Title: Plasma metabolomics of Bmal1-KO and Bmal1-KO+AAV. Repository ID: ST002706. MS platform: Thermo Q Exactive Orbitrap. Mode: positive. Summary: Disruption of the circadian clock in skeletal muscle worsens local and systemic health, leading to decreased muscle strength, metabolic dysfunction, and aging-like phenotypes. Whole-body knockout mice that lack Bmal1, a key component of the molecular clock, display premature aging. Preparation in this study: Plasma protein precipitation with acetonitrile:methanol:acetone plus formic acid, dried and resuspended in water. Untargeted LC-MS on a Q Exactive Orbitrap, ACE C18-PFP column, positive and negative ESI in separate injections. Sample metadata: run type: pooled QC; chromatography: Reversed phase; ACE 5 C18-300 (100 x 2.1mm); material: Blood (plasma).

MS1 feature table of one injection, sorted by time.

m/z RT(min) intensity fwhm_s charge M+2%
147.989 0.62 8.1e4 2 - -
192.976 0.62 7.9e4 2 - -
205.971 0.62 7.9e4 2 - -
232.927 0.62 7.6e4 2 - -
228.960 0.62 7.4e4 2 - -
237.184 0.62 6.7e4 34 - -
87.526 0.62 6.3e4 2 - -
262.887 0.62 5.9e4 2 - -
241.938 0.62 5.9e4 2 - -
206.022 0.62 5.5e4 3 - -
103.521 0.62 5.1e4 3 - -
163.003 0.62 5.0e4 2 - -
154.102 0.62 4.9e4 2 - -
163.045 0.62 4.9e4 2 - -
215.993 0.62 4.7e4 2 - -
203.059 0.62 3.7e4 1 - -
199.996 0.62 3.5e5 3 - -
192.940 0.62 3.1e5 2 - -
92.523 0.62 2.9e5 3 - -
93.984 0.62 2.4e5 2 - -
152.906 0.62 2.3e5 2 - -
290.882 0.62 2.1e5 2 - -
115.481 0.62 1.8e5 3 - -
114.497 0.62 1.6e5 2 - -
151.949 0.62 1.3e5 3 - -
83.038 0.62 1.3e5 3 - -
186.964 0.62 1.3e5 3 - -
146.019 0.62 1.3e5 2 - -
80.016 0.62 1.2e5 2 - -
86.963 0.62 1.2e5 3 - -
174.024 0.62 1.1e5 3 - -
194.973 0.62 9.1e4 2 - -
167.029 0.62 8.9e4 2 - -
87.465 0.62 8.9e4 2 - -
136.982 0.62 8.7e4 2 - -
146.996 0.62 8.0e4 3 - -
228.907 0.62 7.9e4 2 - -
242.934 0.62 7.6e4 2 - -
248.899 0.62 6.9e4 2 - -
164.040 0.62 6.5e4 3 - -
209.980 0.62 5.3e4 3 - -
230.889 0.62 5.1e4 1 - -
114.481 0.62 4.9e4 3 - -
138.997 0.63 2.7e5 3 - -
198.957 0.63 2.6e5 2 - -
158.970 0.63 1.7e5 3 - -
249.938 0.63 1.6e5 2 - -
114.988 0.63 1.5e5 2 - -
88.991 0.63 1.1e5 2 - -
178.009 0.63 1.0e5 2 - -
164.029 0.63 9.4e4 2 - -
141.013 0.63 9.3e4 2 - -
141.025 0.63 9.1e4 3 - -
238.945 0.63 9.0e4 2 - -
140.029 0.63 7.8e4 2 - -
167.963 0.63 6.9e4 2 - -
123.003 0.63 6.6e4 2 - -
270.916 0.63 5.7e4 1 - -
121.035 0.63 5.7e4 2 - -
133.065 0.63 5.6e4 3 - -
194.991 0.63 5.3e4 3 - -
176.030 0.63 5.1e4 5 - -
271.916 0.63 5.0e4 2 - -
94.521 0.63 5.0e4 1 - -
164.945 0.63 4.8e4 1 - -
80.020 0.63 4.7e4 2 - -
129.002 0.63 3.6e4 1 - -
173.030 0.63 3.1e5 3 - -
81.015 0.63 2.8e5 3 - -
157.974 0.63 2.4e5 4 - -
114.981 0.63 1.4e5 3 - -
100.932 0.63 1.1e5 3 - -
223.063 0.63 1.0e5 32 - -
153.014 0.63 9.6e4 5 - -
177.980 0.63 8.7e4 3 - -
82.023 0.63 8.5e4 2 - -
190.979 0.63 6.6e4 2 - -
125.019 0.63 6.6e4 3 - -
173.022 0.63 6.2e4 3 - -
111.968 0.63 6.0e4 3 - -
136.953 0.63 5.7e4 3 - -
169.020 0.63 3.9e4 1 - -
90.020 0.63 1.5e5 3 - -
93.016 0.63 9.2e4 3 - -
79.517 0.63 8.1e4 2 - -
101.528 0.63 7.8e4 3 - -
139.034 0.63 6.8e4 2 - -
136.035 0.63 5.1e4 2 - -
72.937 0.63 4.7e4 4 - -
137.964 0.63 3.4e4 2 - -
371.100 0.64 2.8e5 33 - -
169.046 0.64 4.4e4 5 - -
436.340 0.64 4.2e4 1 - -
213.220 0.64 3.3e4 2 - -
136.495 0.64 8.2e4 3 - -
149.044 0.64 6.0e4 33 - -
262.164 0.64 4.2e4 6 - -
195.993 0.64 3.9e4 2 - -
152.962 0.64 8.3e4 2 - -
158.154 0.64 4.2e4 3 - -
195.174 0.64 3.8e4 2 - -
148.953 0.64 3.3e4 2 - -
170.973 0.65 3.0e5 2 - -
297.081 0.65 6.0e4 32 - -
126.955 0.65 3.8e4 2 - -
103.087 0.65 3.6e4 2 - -
167.142 0.65 3.4e4 3 - -
167.055 0.65 3.3e4 2 - -
85.085 0.65 3.1e4 2 - -
329.004 0.65 4.5e4 3 - -
213.922 0.65 3.4e4 2 - -
223.095 0.65 3.2e4 2 - -
225.148 0.65 2.9e4 2 - -
137.987 0.65 1.1e5 2 - -
138.986 0.65 1.1e5 2 - -
167.977 0.65 9.7e4 2 - -
165.982 0.65 3.8e4 2 - -
223.132 0.65 2.8e4 1 - -
146.081 0.66 2.0e5 2 - -
127.080 0.66 1.5e5 1 - -
140.981 0.66 6.5e4 2 - -
164.104 0.66 5.2e4 1 - -
116.966 0.66 2.4e5 2 - -
201.992 0.66 1.6e5 2 - -
124.015 0.66 1.3e5 2 - -
178.977 0.66 1.0e5 2 - -
150.981 0.66 1.0e5 2 - -
100.999 0.66 9.3e4 2 - -
70.066 0.66 7.1e4 2 - -
125.961 0.66 4.7e4 2 - -
141.063 0.66 4.3e4 3 - -
129.102 0.67 8.1e4 2 - -
173.997 0.67 7.1e4 2 - -
148.109 0.67 3.1e4 1 - -
155.079 0.67 2.5e5 2 - -
185.089 0.67 2.2e5 2 - -
136.973 0.67 1.3e5 4 - -
170.956 0.67 6.6e4 4 - -
152.946 0.67 6.4e4 4 - -
113.000 0.67 6.3e4 4 - -
207.071 0.67 4.7e4 2 - -
168.115 0.67 4.7e4 1 - -
82.027 0.67 4.0e4 5 - -
200.958 0.67 3.8e4 1 - -
234.915 0.67 3.1e4 1 - -
175.124 0.67 2.8e5 2 - -
191.097 0.67 2.1e5 2 - -
169.094 0.67 1.6e5 2 - -
227.137 0.67 1.1e5 2 - -
122.079 0.67 8.8e4 2 - -
243.110 0.67 7.8e4 1 - -
295.124 0.67 7.4e4 2 - -
500.025 0.67 7.0e4 2 - -
213.100 0.67 6.1e4 2 - -
317.127 0.67 4.6e4 1 - -
174.123 0.67 4.3e4 1 - -
220.933 0.67 4.0e4 3 - -
138.104 0.67 3.5e4 1 - -
152.120 0.67 3.4e4 1 - -
159.129 0.68 3.3e5 2 - -
175.103 0.68 3.0e5 2 - -
265.114 0.68 1.5e5 2 - -
263.156 0.68 1.2e5 2 - -
197.127 0.68 1.1e5 2 - -
204.959 0.68 1.0e5 3 - -
83.068 0.68 9.4e4 4 - -
168.966 0.68 9.2e4 2 - -
151.094 0.68 7.2e4 4 - -
144.113 0.68 6.5e4 1 - -
272.946 0.68 6.4e4 3 - -
281.087 0.68 6.2e4 2 - -
191.076 0.68 5.9e4 1 - -
177.061 0.68 5.8e4 2 - -
158.128 0.68 5.0e4 2 - -
311.098 0.68 4.4e4 1 - -
293.013 0.68 3.9e4 2 - -
324.960 0.68 3.6e4 2 - -
278.129 0.68 3.6e4 1 - -
248.140 0.68 3.4e4 1 - -
180.987 0.68 2.5e5 3 - -
152.992 0.68 1.9e5 3 - -
279.129 0.68 1.5e5 2 - -
196.961 0.68 1.4e5 2 - -
249.140 0.68 1.2e5 2 - -
120.099 0.68 8.0e4 5 - -
241.000 0.68 7.0e4 2 - -
486.018 0.68 6.8e4 1 - -
164.013 0.68 6.4e4 3 - -
295.104 0.68 6.4e4 2 - -
124.114 0.68 6.2e4 4 - -
157.046 0.68 5.9e4 5 - -
279.151 0.68 5.8e4 1 - -
413.265 0.68 5.8e4 7 - -
434.004 0.68 5.4e4 2 - -
505.084 0.68 5.3e4 1 - -
208.982 0.68 5.2e4 3 - -
502.992 0.68 5.0e4 1 - -
555.005 0.68 4.6e4 1 - -
193.084 0.68 4.1e4 5 - -
225.914 0.68 3.5e4 1 - -
119.029 0.68 3.4e4 2 - -
298.030 0.69 3.5e5 2 - -
318.096 0.69 3.4e5 2 - -
471.045 0.69 3.2e5 2 - -
507.085 0.69 2.8e5 2 - -
209.976 0.69 2.8e5 2 - -
438.097 0.69 2.7e5 2 - -
246.016 0.69 2.6e5 2 - -
382.991 0.69 2.6e5 2 - -
177.028 0.69 2.5e5 2 - -
575.072 0.69 2.5e5 2 - -
454.070 0.69 2.5e5 2 - -
330.978 0.69 2.1e5 2 - -
366.017 0.69 2.1e5 2 - -
523.059 0.69 2.0e5 2 - -
627.086 0.69 2.0e5 2 - -
506.084 0.69 1.9e5 2 - -
611.112 0.69 1.9e5 2 - -
679.099 0.69 1.8e5 2 - -
418.030 0.69 1.8e5 2 - -
435.005 0.69 1.8e5 2 - -
610.111 0.69 1.8e5 2 - -
558.097 0.69 1.7e5 2 - -
470.044 0.69 1.7e5 2 - -
487.018 0.69 1.7e5 2 - -
141.989 0.69 1.7e5 2 - -
106.951 0.69 1.6e5 2 - -
678.098 0.69 1.6e5 2 - -
663.126 0.69 1.5e5 2 - -
314.003 0.69 1.5e5 2 - -
662.125 0.69 1.5e5 2 - -
574.071 0.69 1.4e5 2 - -
715.139 0.69 1.4e5 2 - -
647.152 0.69 1.3e5 2 - -
731.113 0.69 1.3e5 2 - -
594.137 0.69 1.3e5 2 - -
626.085 0.69 1.3e5 2 - -
591.046 0.69 1.3e5 2 - -
522.057 0.69 1.2e5 2 - -
643.059 0.69 1.2e5 2 - -
278.964 0.69 1.2e5 2 - -
695.073 0.69 1.2e5 2 - -
333.068 0.69 1.0e5 2 - -
714.138 0.69 9.8e4 2 - -
642.058 0.69 9.5e4 1 - -
261.990 0.69 9.4e4 2 - -
747.087 0.69 9.1e4 2 - -
474.137 0.69 9.1e4 2 - -
730.112 0.69 8.6e4 2 - -
694.072 0.69 7.8e4 1 - -
349.042 0.69 7.6e4 2 - -
97.047 0.69 7.2e4 3 - -
746.086 0.69 7.1e4 2 - -
381.990 0.69 6.8e4 1 - -
401.056 0.69 6.7e4 2 - -
590.044 0.69 6.6e4 1 - -
607.020 0.69 6.4e4 1 - -
766.152 0.69 6.4e4 1 - -
398.964 0.69 6.3e4 1 - -
167.125 0.69 6.3e4 3 - -
711.046 0.69 6.3e4 1 - -
783.127 0.69 6.2e4 1 - -
450.978 0.69 6.1e4 1 - -
699.166 0.69 6.1e4 1 - -
698.164 0.69 6.0e4 1 - -
645.149 0.69 6.0e4 1 - -
659.033 0.69 5.9e4 1 - -
767.154 0.69 5.9e4 1 - -
782.127 0.69 5.7e4 1 - -
763.061 0.69 5.7e4 1 - -
453.070 0.69 5.7e4 2 - -
557.095 0.69 5.4e4 1 - -
677.099 0.69 5.3e4 1 - -
798.100 0.69 5.3e4 1 - -
538.031 0.69 5.3e4 1 - -
242.925 0.69 5.1e4 1 - -
297.029 0.69 4.8e4 1 - -
193.120 0.69 4.7e4 7 - -
661.125 0.69 4.6e4 1 - -
834.137 0.69 4.3e4 1 - -
109.084 0.69 4.2e4 4 - -
193.001 0.69 4.1e4 1 - -
331.143 0.69 4.1e4 1 - -
177.088 0.69 4.1e4 5 - -
625.083 0.69 3.4e4 1 - -
573.070 0.69 3.3e4 1 - -
285.167 0.69 3.1e4 4 - -
402.056 0.69 3.2e5 2 - -
266.082 0.69 3.0e5 2 - -
214.069 0.69 2.5e5 2 - -
559.098 0.69 2.4e5 2 - -
129.052 0.69 2.3e5 4 - -
491.111 0.69 2.3e5 2 - -
370.109 0.69 2.2e5 2 - -
423.124 0.69 2.2e5 2 - -
543.125 0.69 2.0e5 2 - -
126.016 0.69 1.7e5 2 - -
123.063 0.69 1.7e5 3 - -
490.110 0.69 1.7e5 2 - -
542.124 0.69 1.4e5 2 - -
422.123 0.69 1.4e5 2 - -
595.138 0.69 1.3e5 2 - -
646.151 0.69 1.1e5 2 - -
475.138 0.69 1.1e5 2 - -
539.032 0.69 1.1e5 2 - -
281.055 0.69 9.5e4 2 - -
385.082 0.69 9.0e4 2 - -
317.095 0.69 8.4e4 2 - -
527.151 0.69 8.3e4 2 - -
437.096 0.69 8.2e4 2 - -
175.130 0.69 7.8e4 3 - -
526.150 0.69 7.2e4 2 - -
88.068 0.69 6.9e4 3 - -
153.110 0.69 6.4e4 4 - -
397.291 0.69 6.1e4 4 - -
541.121 0.69 5.7e4 1 - -
489.109 0.69 5.5e4 1 - -
578.164 0.69 4.9e4 1 - -
630.177 0.69 4.9e4 1 - -
259.187 0.69 4.8e4 4 - -
421.121 0.69 4.7e4 1 - -
609.109 0.69 4.7e4 1 - -
631.178 0.69 4.7e4 1 - -
136.073 0.69 4.6e4 5 - -
181.066 0.69 4.3e4 2 - -
119.062 0.69 4.1e4 3 - -
149.078 0.69 3.7e4 3 - -
135.062 0.69 3.7e4 2 - -
525.147 0.69 3.6e4 1 - -
275.161 0.69 3.3e4 2 - -
371.111 0.69 3.1e5 2 - -
100.056 0.69 2.0e5 2 - -
139.094 0.69 1.3e5 4 - -
107.068 0.69 1.2e5 3 - -
223.115 0.69 1.0e5 3 - -
151.130 0.69 9.7e4 4 - -
149.114 0.69 9.1e4 4 - -
74.002 0.69 8.1e4 2 - -
137.078 0.69 8.0e4 4 - -
123.099 0.69 7.6e4 3 - -
139.130 0.69 7.4e4 4 - -
265.081 0.69 6.6e4 2 - -
109.047 0.69 6.6e4 3 - -
369.108 0.69 5.6e4 2 - -
191.104 0.69 5.6e4 7 - -
177.145 0.69 5.4e4 4 - -
97.084 0.69 5.0e4 3 - -
377.108 0.69 4.7e4 2 - -
109.041 0.69 4.1e4 2 - -
818.163 0.69 4.0e4 1 - -
593.136 0.69 4.0e4 1 - -
193.141 0.69 3.7e4 3 - -
141.109 0.70 2.8e5 6 - -
223.187 0.70 1.5e5 5 - -
113.079 0.70 1.5e5 5 - -
121.084 0.70 1.2e5 4 - -
256.973 0.70 1.1e5 3 - -
221.171 0.70 7.5e4 4 - -
153.146 0.70 7.5e4 4 - -
165.110 0.70 7.0e4 5 - -
221.961 0.70 6.9e4 3 - -
93.053 0.70 5.7e4 4 - -
177.110 0.70 5.5e4 4 - -
237.935 0.70 5.2e4 3 - -
137.115 0.70 4.4e4 3 - -
169.068 0.70 4.2e4 3 - -
99.063 0.70 3.9e4 3 - -
361.000 0.70 3.7e4 2 - -
137.019 0.70 2.0e5 3 - -
288.093 0.70 1.8e5 2 - -
220.106 0.70 1.5e5 2 - -
193.966 0.70 1.5e5 3 - -
188.987 0.70 1.1e5 3 - -
155.125 0.70 9.4e4 6 - -
209.940 0.70 9.2e4 3 - -
200.040 0.70 8.0e4 2 - -
304.067 0.70 7.3e4 1 - -
271.119 0.70 6.7e4 1 - -
236.080 0.70 6.4e4 1 - -
324.133 0.70 6.2e4 1 - -
340.107 0.70 5.9e4 1 - -
308.986 0.70 5.8e4 3 - -
287.092 0.70 5.3e4 1 - -
183.065 0.70 4.7e4 2 - -
347.970 0.70 3.4e4 2 - -
114.074 0.70 3.2e4 2 - -
182.108 0.71 2.4e5 2 - -
272.120 0.71 1.8e5 2 - -
198.082 0.71 1.6e5 1 - -
234.122 0.71 1.2e5 2 - -
302.109 0.71 8.5e4 2 - -
286.135 0.71 8.5e4 1 - -
250.095 0.71 8.2e4 1 - -
169.948 0.71 8.2e4 4 - -
154.983 0.71 7.8e4 4 - -
167.092 0.71 7.5e4 1 - -
141.953 0.71 7.0e4 3 - -
245.980 0.71 4.8e4 2 - -
253.047 0.71 2.3e5 2 - -
235.090 0.71 2.0e5 2 - -
